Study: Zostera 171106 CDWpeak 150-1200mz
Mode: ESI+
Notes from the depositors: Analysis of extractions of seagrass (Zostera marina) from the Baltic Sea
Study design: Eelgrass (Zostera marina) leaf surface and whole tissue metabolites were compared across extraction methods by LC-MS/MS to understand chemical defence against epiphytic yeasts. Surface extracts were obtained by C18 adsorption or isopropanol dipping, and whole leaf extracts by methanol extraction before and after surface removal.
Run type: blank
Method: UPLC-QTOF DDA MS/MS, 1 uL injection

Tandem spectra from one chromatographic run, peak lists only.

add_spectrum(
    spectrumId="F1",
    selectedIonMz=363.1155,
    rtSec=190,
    mz=[245.1422,266.8806,295.0195,305.1537,305.1657,323.2295,330.8973,346.1067,348.1655],
    i=[51,48,54,100,80,36,37,38,46]
)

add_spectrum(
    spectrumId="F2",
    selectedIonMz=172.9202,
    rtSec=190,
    mz=[153.0469,154.9933,155.0803,158.0027,158.9602,159.0134,159.1020],
    i=[4,4,3,100,8,3,9]
)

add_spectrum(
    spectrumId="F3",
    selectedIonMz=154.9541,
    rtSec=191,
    mz=[152.0715],
    i=[100]
)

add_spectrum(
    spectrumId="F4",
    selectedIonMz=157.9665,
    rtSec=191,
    mz=[153.1840,155.0388,155.1002],
    i=[100,78,75]
)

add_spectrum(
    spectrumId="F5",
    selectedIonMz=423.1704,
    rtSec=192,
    mz=[172.0241,184.1215,223.1395,230.1134,239.1364,263.1065,307.0623,331.0887,336.1931,340.2029,344.9144,360.1577,385.0768,406.2190],
    i=[50,57,88,64,100,71,50,52,48,67,69,48,79,50]
)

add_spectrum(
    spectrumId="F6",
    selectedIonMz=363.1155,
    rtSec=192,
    mz=[159.0205,185.1662,187.0188,188.9731,201.0544,210.1357,230.0404,241.0584,249.9534,251.2359,285.0943,286.1024,323.0571,323.1553],
    i=[41,62,35,41,46,40,34,34,37,40,100,45,65,42]
)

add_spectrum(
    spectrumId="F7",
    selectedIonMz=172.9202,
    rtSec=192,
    mz=[154.0889,155.0692,155.0903,156.9228,158.0036,158.9585],
    i=[3,29,5,6,100,7]
)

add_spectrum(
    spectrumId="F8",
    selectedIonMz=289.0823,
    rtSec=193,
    mz=[160.9925,171.0437,226.9834,231.0700,245.0737,249.0319,249.0426,249.0548,251.0482,251.1150,251.9709,271.0163,271.0287,272.2349],
    i=[100,26,30,49,26,25,65,38,62,42,31,25,25,33]
)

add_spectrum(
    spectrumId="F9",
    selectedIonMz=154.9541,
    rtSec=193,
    mz=[153.9573,153.9977,154.0715,154.1233,154.1562,154.1663,154.9894,155.0704,155.0921,155.1238,155.1480],
    i=[2,11,2,7,8,2,34,55,2,100,4]
)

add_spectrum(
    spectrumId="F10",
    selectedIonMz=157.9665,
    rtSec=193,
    mz=[154.0646,155.1082,155.8096],
    i=[92,100,54]
)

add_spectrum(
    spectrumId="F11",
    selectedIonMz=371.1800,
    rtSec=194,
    mz=[175.0983,177.1115,178.1149,221.1318,221.1394,239.1506,283.1756,283.1883,327.1984],
    i=[4,100,12,3,8,6,11,4,10]
)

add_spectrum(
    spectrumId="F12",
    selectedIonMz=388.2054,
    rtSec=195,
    mz=[177.1118,178.1172,221.1375,265.1640,283.1820,327.2000,371.2277,372.2320],
    i=[48,4,8,4,3,7,100,15]
)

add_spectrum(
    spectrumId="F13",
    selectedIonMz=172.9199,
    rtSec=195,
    mz=[155.0684,155.0808,155.9698,156.0758,157.0900,158.0030,158.9563,158.9649],
    i=[44,8,5,4,4,100,6,5]
)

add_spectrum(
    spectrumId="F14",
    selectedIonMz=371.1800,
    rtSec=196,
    mz=[177.1134,178.1169,179.1178,195.1229,199.8111,221.1394,227.1761,240.8171,284.1733,288.9598,290.8008,294.0844,312.0150,327.2031],
    i=[100,11,6,5,4,14,4,4,5,5,6,5,5,5]
)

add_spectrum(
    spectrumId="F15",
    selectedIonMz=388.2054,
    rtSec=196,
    mz=[177.1120,178.1160,221.1377,283.1742,285.0953,327.1917,327.2181,371.2267,371.2741,372.2229,372.2379],
    i=[60,11,14,6,3,5,3,100,4,4,11]
)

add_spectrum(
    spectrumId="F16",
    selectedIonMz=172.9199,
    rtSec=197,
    mz=[152.0462,154.9827,155.0579,155.0725,155.0884,155.9750,156.0764,158.0013,158.9601],
    i=[6,4,6,18,14,4,3,100,4]
)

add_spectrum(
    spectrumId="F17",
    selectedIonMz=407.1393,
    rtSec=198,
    mz=[349.1866],
    i=[100]
)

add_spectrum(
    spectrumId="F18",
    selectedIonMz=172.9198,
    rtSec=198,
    mz=[154.9681,155.0908,155.9666,158.0025,158.9605,159.0082,160.1107,170.8203,170.9974],
    i=[4,3,5,100,7,4,5,3,3]
)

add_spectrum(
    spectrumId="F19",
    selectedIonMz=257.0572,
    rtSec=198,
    mz=[155.0000,173.0513,177.9512,178.9924,183.1364,195.1036,197.0421,199.0292,215.0078,216.0558,221.1293,229.0961,237.1230,242.0716],
    i=[76,74,72,89,96,98,83,82,83,96,78,74,74,100]
)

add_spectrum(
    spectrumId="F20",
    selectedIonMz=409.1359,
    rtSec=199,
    mz=[199.1759,236.0798,280.0434,291.0983,301.1400,312.0674,327.2159,333.8477,341.3288,350.1055,352.9645,365.9474,370.9567,391.1774],
    i=[68,58,51,56,73,95,86,70,67,59,100,53,59,62]
)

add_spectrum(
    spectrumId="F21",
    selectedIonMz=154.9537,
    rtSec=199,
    mz=[153.0652],
    i=[100]
)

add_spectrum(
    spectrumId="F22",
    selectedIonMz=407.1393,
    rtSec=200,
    mz=[240.1089,244.0979,282.1322,292.2206,295.1320,303.1498,320.8694,331.9352,352.0919,366.9963,391.1867,391.2110,392.1273,407.1378],
    i=[44,42,100,56,51,43,56,82,51,67,69,71,43,51]
)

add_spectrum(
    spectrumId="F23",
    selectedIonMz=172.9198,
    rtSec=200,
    mz=[154.0235,154.9609,154.9868,155.0859,158.0030,158.9503,158.9641,158.9976,159.0122,161.8696],
    i=[8,6,9,11,100,5,9,5,8,9]
)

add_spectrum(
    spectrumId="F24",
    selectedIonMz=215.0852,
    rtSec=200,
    mz=[155.0026,158.9677,172.0579,172.9571,172.9794,173.9596,173.9832,174.9526,174.9611,177.0078,199.9267,215.0858],
    i=[9,4,4,100,18,6,8,58,13,6,5,22]
)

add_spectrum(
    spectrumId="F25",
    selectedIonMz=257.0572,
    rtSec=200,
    mz=[170.0532,177.9545,198.0070,200.9331,216.0525,216.9422,216.9927,217.0026,217.0306,219.9421,239.2471,240.2220,240.2347,245.0840],
    i=[35,87,36,30,38,36,30,56,43,33,49,58,100,31]
)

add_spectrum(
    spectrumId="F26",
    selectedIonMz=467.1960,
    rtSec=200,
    mz=[205.0218,209.0201,214.1132,224.9974,293.0873,312.1562,331.7002,345.7315,352.0191,365.7787,391.0872,424.2693,428.2760,451.2453],
    i=[68,42,46,76,100,76,40,49,50,46,54,37,57,43]
)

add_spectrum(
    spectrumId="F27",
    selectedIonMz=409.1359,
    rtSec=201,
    mz=[181.1624,234.1492,299.0974,301.1434,327.1653,327.1991,327.2119,327.2231,334.1873,337.1119,365.1521,368.2325,370.0055,395.1661],
    i=[49,57,51,54,41,40,46,77,44,72,96,100,51,95]
)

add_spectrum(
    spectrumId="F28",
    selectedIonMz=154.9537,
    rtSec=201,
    mz=[152.1741],
    i=[100]
)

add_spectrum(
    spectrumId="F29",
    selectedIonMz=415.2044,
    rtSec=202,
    mz=[177.1117,178.1107,178.1201,221.1366,221.1495,239.1507,283.1736],
    i=[100,3,5,10,4,5,4]
)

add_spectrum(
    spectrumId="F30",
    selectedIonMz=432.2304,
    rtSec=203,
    mz=[175.0947,177.1120,178.1134,221.1349,221.1473,239.1474,265.1684,283.1794,327.2049,371.2304,415.2555,416.2429,416.2599,417.2550],
    i=[5,99,4,8,6,4,4,5,8,7,100,5,16,4]
)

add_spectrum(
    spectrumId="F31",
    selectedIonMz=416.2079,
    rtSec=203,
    mz=[177.1116,178.1132,179.1324,189.0901,211.1466,248.9004,260.8839,337.7894,371.2167,378.3422,391.4621,399.0917,401.1832,416.2068],
    i=[100,26,24,10,13,14,20,11,15,11,12,17,14,11]
)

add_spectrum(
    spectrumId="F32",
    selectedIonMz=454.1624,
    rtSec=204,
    mz=[221.8727,277.8961,301.1374,302.1444,409.1682,409.1833,411.3930,413.2554,413.2688,414.2586,414.2761,416.2375],
    i=[21,21,40,21,29,18,22,64,100,26,35,27]
)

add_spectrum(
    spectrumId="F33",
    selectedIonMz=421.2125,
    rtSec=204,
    mz=[221.9567,236.0498,271.8997,286.8513,319.6601,324.8656,326.3736,336.1973,337.1086,337.6682,342.2531,360.2201,361.2227,383.1661],
    i=[61,54,54,54,51,100,72,81,74,60,52,60,60,63]
)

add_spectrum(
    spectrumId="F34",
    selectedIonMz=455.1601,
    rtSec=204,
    mz=[210.9932,257.0454,285.8271,301.1500,328.7786,356.8177,359.1080,371.9789,376.7826,386.8937,393.2692,413.2441,413.2707,414.2713],
    i=[16,14,13,28,30,18,17,15,14,22,17,21,100,42]
)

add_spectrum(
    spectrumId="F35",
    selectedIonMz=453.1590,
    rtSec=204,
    mz=[182.0069,255.0463,296.1229,301.1502,304.3352,352.9737,355.8063,365.4311,370.9789,394.2048,394.2260,413.2701,414.2720,415.2763],
    i=[9,9,9,46,12,11,9,10,9,27,31,100,18,14]
)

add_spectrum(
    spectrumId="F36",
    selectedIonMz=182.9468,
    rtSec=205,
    mz=[153.0883,153.9568,155.0757,155.0885,162.9279,165.9245,167.0361],
    i=[49,43,58,100,34,96,50]
)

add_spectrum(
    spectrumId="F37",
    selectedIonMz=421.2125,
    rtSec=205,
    mz=[194.1117,207.0677,255.0570,259.1527,295.2154,297.1617,335.0257,342.2347,342.9532,349.1888,364.1369,375.1178,403.2111,404.2158],
    i=[43,46,100,51,44,38,61,87,43,40,39,44,38,55]
)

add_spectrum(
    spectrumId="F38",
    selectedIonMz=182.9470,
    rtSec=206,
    mz=[155.0892,165.0915,167.0224],
    i=[100,47,92]
)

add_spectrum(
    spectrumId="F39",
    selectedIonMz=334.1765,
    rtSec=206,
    mz=[215.1279,216.1298],
    i=[100,6]
)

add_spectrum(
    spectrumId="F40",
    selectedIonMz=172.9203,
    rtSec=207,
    mz=[154.9687,155.0843,155.9725,155.9775,158.0034,158.9590,159.0060,170.8879],
    i=[5,3,4,12,100,4,3,4]
)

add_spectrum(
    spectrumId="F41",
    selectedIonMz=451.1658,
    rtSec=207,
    mz=[229.1466,233.1937,249.0845,295.3440,304.6700,352.9810,363.0495,369.8148,369.9962,373.0736,393.2215,413.2692,414.2732,432.2278],
    i=[9,9,10,8,9,30,11,8,9,8,8,100,21,16]
)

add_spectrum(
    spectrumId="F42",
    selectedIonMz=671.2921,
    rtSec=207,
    mz=[169.1001,481.2476,608.7466],
    i=[100,97,97]
)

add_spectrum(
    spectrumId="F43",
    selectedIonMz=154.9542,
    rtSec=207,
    mz=[153.1142],
    i=[100]
)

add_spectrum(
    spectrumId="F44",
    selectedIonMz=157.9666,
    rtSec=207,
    mz=[155.1848],
    i=[100]
)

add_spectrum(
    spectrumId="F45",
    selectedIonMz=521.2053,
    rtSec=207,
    mz=[155.0825,165.1435,235.1410,238.9259,268.8013,284.0618,304.0355,306.0428,398.7514,407.1854,409.1308,411.2653,447.9382,511.0407],
    i=[73,58,58,100,81,69,75,52,85,50,63,52,60,52]
)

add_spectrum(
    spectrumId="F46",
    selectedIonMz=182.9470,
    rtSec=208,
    mz=[155.0882,164.0669],
    i=[100,95]
)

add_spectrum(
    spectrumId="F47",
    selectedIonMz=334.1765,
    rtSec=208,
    mz=[177.0133,215.1197,215.1325,216.1248,217.1501,256.8861,292.0630,293.0308,294.2838,301.2958,306.0536,314.2033,320.1343,334.1755],
    i=[11,15,100,11,24,12,11,11,17,12,14,17,12,16]
)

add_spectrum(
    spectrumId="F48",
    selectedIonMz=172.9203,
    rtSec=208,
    mz=[154.0356,154.9622,156.0747,158.0026,158.9601,159.0043,159.0114,161.1149],
    i=[5,6,3,100,6,6,7,4]
)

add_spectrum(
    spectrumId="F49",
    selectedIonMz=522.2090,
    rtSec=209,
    mz=[211.0629,227.1719,256.9344,261.1255,276.8325,282.0489,343.2683,392.8865,413.0040,445.5206,446.8146,465.2959,477.2538,479.2484],
    i=[43,55,64,97,49,65,54,43,65,54,43,100,54,59]
)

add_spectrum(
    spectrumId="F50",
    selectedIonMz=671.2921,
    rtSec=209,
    mz=[165.0534,172.0627,325.1658,341.4203,398.8646,510.2845,522.3961,531.0123,538.1352,562.2361,612.3280,614.6310,628.9694,653.7986],
    i=[41,46,77,36,36,59,45,43,59,59,79,41,62,100]
)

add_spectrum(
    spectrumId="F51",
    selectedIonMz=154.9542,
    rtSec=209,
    mz=[153.9567,153.9967,154.0141,154.0860,154.1002,154.1552,154.9641,154.9909,155.0459,155.0859,155.0943,155.1047,155.1280,155.1507],
    i=[7,15,9,6,3,6,8,100,6,4,5,9,18,5]
)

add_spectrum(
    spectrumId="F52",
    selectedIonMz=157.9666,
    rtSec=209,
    mz=[153.9787,155.9572],
    i=[91,100]
)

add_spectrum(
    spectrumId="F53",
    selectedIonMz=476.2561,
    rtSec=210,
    mz=[175.0956,177.1116,178.1097,189.0857,219.1284,221.1407,237.0256,265.1613,265.1721,309.2024,371.2451,415.2547,416.2612,459.2816],
    i=[13,100,16,6,8,9,6,8,10,6,6,10,12,86]
)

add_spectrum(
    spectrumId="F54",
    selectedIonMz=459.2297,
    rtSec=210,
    mz=[176.1014,177.1153,178.1197,221.1342,283.0674,309.0870,320.1409,328.2498,359.0846,360.9904,364.0645,371.1011,401.0243,429.1696],
    i=[8,100,19,13,15,14,17,9,15,12,11,10,11,9]
)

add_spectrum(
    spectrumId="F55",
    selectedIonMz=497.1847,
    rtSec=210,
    mz=[251.8727,287.1405,327.0017,347.2547,423.4714,438.2405,455.0419,455.1022,456.9588,464.9342,467.7130,477.7426],
    i=[34,28,28,31,42,100,30,34,35,26,28,39]
)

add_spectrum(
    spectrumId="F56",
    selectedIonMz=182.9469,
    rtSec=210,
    mz=[153.0862,154.0623,155.0855,165.0880,166.0688,166.9810,167.0106,167.0693,171.1039],
    i=[60,55,100,50,52,59,59,67,39]
)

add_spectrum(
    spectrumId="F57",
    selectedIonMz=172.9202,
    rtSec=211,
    mz=[154.9731,155.9702,158.0019,158.9528,168.9795],
    i=[3,4,100,3,4]
)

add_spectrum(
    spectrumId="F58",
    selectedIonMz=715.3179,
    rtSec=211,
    mz=[395.7444,451.0115,699.8607],
    i=[87,100,96]
)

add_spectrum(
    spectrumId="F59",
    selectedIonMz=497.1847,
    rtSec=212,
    mz=[175.0565,205.9374,207.8432,337.0988,370.9717,376.1845,400.1183,403.7947,409.1689,433.8762,437.2338,438.2525,442.2830,461.1660],
    i=[26,25,37,27,28,27,26,34,30,29,38,100,42,37]
)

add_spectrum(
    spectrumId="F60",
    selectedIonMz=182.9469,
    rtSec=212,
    mz=[154.0970,155.0863,167.1210],
    i=[59,100,54]
)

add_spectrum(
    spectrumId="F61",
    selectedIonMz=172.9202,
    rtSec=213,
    mz=[153.9599,155.0887,156.9181,158.0013,158.0849,158.9623,159.0013,159.0154],
    i=[4,4,5,100,6,6,3,4]
)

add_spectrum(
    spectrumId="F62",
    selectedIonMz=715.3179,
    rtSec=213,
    mz=[210.0851,411.0405,475.3783,499.4886,528.1838,537.3032,563.2598,575.0359,593.7593,652.9836,654.5190,670.3889,692.3552],
    i=[56,48,39,42,55,60,40,50,100,40,35,37,35]
)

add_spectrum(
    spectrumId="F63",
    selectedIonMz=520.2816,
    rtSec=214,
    mz=[175.0986,177.1109,178.1179,221.1386,265.1619,309.1845,459.2787,503.3073,504.3208],
    i=[9,100,5,15,5,4,3,29,4]
)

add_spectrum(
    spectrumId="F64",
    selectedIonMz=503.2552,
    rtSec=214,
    mz=[175.0971,177.1112,178.1142,195.1189,221.1382,283.1835,327.2063,459.2838],
    i=[13,100,10,4,9,3,4,4]
)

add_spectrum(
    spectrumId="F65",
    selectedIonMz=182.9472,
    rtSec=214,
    mz=[151.0759,154.0928,162.0256,167.0103],
    i=[55,62,100,55]
)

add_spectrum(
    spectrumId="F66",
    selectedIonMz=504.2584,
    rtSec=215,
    mz=[175.0930,177.1140,219.1247,221.1428,223.1519,226.1385,238.1300,267.1921,298.8923,329.9293,403.9601,411.1169,414.9247,471.1945],
    i=[7,100,7,7,5,6,5,4,4,4,5,4,7,6]
)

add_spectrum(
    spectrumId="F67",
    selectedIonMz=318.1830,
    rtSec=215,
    mz=[199.1328,200.1370],
    i=[100,9]
)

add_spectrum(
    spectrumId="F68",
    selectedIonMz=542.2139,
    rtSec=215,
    mz=[541.2637,542.2681],
    i=[100,21]
)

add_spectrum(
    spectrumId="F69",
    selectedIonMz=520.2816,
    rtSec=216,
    mz=[177.1120,178.1194,179.1191,219.1164,221.1420,222.1469,239.1505,256.9322,283.1697,300.3668,442.7985,503.2993,503.3234,504.2876],
    i=[100,6,7,9,19,7,5,7,7,5,10,24,16,5]
)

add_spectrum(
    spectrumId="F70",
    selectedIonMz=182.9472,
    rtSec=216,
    mz=[150.1023,153.0945,155.0831,158.1162,165.0500,165.9236,165.9939,166.9904,172.0091],
    i=[50,100,73,73,48,46,51,58,65]
)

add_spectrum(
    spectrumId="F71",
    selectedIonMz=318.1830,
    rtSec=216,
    mz=[199.1328,200.1372],
    i=[100,10]
)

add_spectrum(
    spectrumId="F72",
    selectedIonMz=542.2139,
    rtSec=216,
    mz=[213.0444,312.2039,312.9951,333.0714,334.1816,380.1219,413.2179,436.4141,442.7531,483.2887,485.2997,501.0007,503.2201,523.2795],
    i=[93,75,62,54,62,49,46,100,46,52,52,66,57,51]
)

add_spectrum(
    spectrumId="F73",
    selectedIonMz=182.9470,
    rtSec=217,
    mz=[155.0862,155.9851,160.0694,165.9146],
    i=[91,100,46,70]
)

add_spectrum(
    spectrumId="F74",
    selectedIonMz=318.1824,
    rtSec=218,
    mz=[199.1323,200.1363,236.8353,241.1479],
    i=[100,10,4,4]
)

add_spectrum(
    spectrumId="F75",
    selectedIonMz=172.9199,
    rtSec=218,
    mz=[154.9724,158.0023,158.0113,160.1178,166.9747],
    i=[6,100,30,4,3]
)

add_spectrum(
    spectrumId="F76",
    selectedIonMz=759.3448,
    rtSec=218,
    mz=[314.1440,355.1631,384.1482,408.2325,423.2619,504.4252,580.1116,586.7535,637.9098,639.3934,644.7712,659.2906,669.8916,687.3929],
    i=[38,42,38,67,63,44,56,83,48,44,50,48,44,100]
)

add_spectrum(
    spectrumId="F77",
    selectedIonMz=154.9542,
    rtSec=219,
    mz=[153.0704],
    i=[100]
)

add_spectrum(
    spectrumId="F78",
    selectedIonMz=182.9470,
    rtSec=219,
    mz=[152.9898,155.0853,165.1044,165.9250,171.7863,173.8489,178.9985],
    i=[42,100,47,77,39,38,40]
)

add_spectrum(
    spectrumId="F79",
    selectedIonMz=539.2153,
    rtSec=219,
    mz=[213.1184,218.9441,229.0993,285.0054,329.7279,357.3128,364.9169,379.3470,413.5085,417.8425,441.8055,447.3058,456.6891,497.2284],
    i=[100,51,47,59,49,45,51,55,53,66,51,54,46,50]
)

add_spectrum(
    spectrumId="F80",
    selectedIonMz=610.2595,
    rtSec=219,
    mz=[213.1251,331.1100,355.0684,429.2515,476.1821,491.0790,522.9601,527.2779,529.1826,539.6155,548.1528,553.3470,567.3030,592.3738],
    i=[34,28,100,29,27,37,26,36,26,41,25,43,62,82]
)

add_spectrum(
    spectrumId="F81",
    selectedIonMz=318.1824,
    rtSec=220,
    mz=[164.0800,199.1337,200.1385,230.0236,237.8353,239.0145,247.9924,266.8457,277.0383,278.0291,279.0367,279.1806,301.1708,304.1315],
    i=[11,100,9,8,9,9,8,8,10,22,13,13,14,11]
)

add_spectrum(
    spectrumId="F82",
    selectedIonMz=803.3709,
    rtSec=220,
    mz=[803.4282],
    i=[100]
)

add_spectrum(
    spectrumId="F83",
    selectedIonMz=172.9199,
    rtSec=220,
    mz=[156.9673,157.1012,158.0026,158.1336,158.9601,161.0872],
    i=[4,5,100,4,12,4]
)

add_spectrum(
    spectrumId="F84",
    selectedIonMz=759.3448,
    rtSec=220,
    mz=[402.8677,422.2970,453.9062,456.2098,484.1399,501.2672,510.0787,519.0026,540.8000,633.7512,679.7621,683.8708,722.3142,759.3553],
    i=[61,49,100,65,55,61,63,86,51,53,57,49,49,78]
)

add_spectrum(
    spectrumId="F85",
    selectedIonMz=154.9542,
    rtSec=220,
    mz=[150.0428],
    i=[100]
)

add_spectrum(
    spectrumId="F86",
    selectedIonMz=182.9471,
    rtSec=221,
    mz=[155.0849,165.0331,167.0117,168.1388],
    i=[100,92,53,69]
)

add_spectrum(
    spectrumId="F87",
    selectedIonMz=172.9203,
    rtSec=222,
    mz=[150.0442,151.9794,154.0051,154.9790,154.9898,155.1087,155.9715,158.0027,158.9501,158.9640,170.0698],
    i=[3,4,4,3,8,19,6,100,3,9,3]
)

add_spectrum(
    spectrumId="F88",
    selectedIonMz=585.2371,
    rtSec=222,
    mz=[175.1008,195.0735,202.1132,330.1037,335.1761,350.9214,396.9804,435.3409,461.6923,491.9169,498.7514,510.9957,526.2977,528.3150],
    i=[33,38,29,33,35,40,93,32,66,33,33,32,100,44]
)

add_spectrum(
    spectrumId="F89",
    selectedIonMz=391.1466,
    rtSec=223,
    mz=[196.0208,308.7031,311.0806,330.9571,331.1010,332.0475,332.0856,337.1039,349.1191,352.8273,353.1018,353.1966,375.2622,382.2193],
    i=[100,59,51,67,74,61,67,90,61,66,70,67,52,70]
)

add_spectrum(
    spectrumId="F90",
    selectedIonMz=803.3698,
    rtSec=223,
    mz=[408.7313,439.3061,462.9640,466.0439,535.0049,536.9218,558.7764,587.8366,598.9305,602.2065,632.3480,634.8105,638.4515,775.8064],
    i=[56,70,54,38,64,40,46,72,40,42,60,76,100,40]
)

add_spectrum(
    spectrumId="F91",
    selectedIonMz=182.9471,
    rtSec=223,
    mz=[150.9956,153.0842,165.0398,176.1310,179.9880],
    i=[67,76,91,100,85]
)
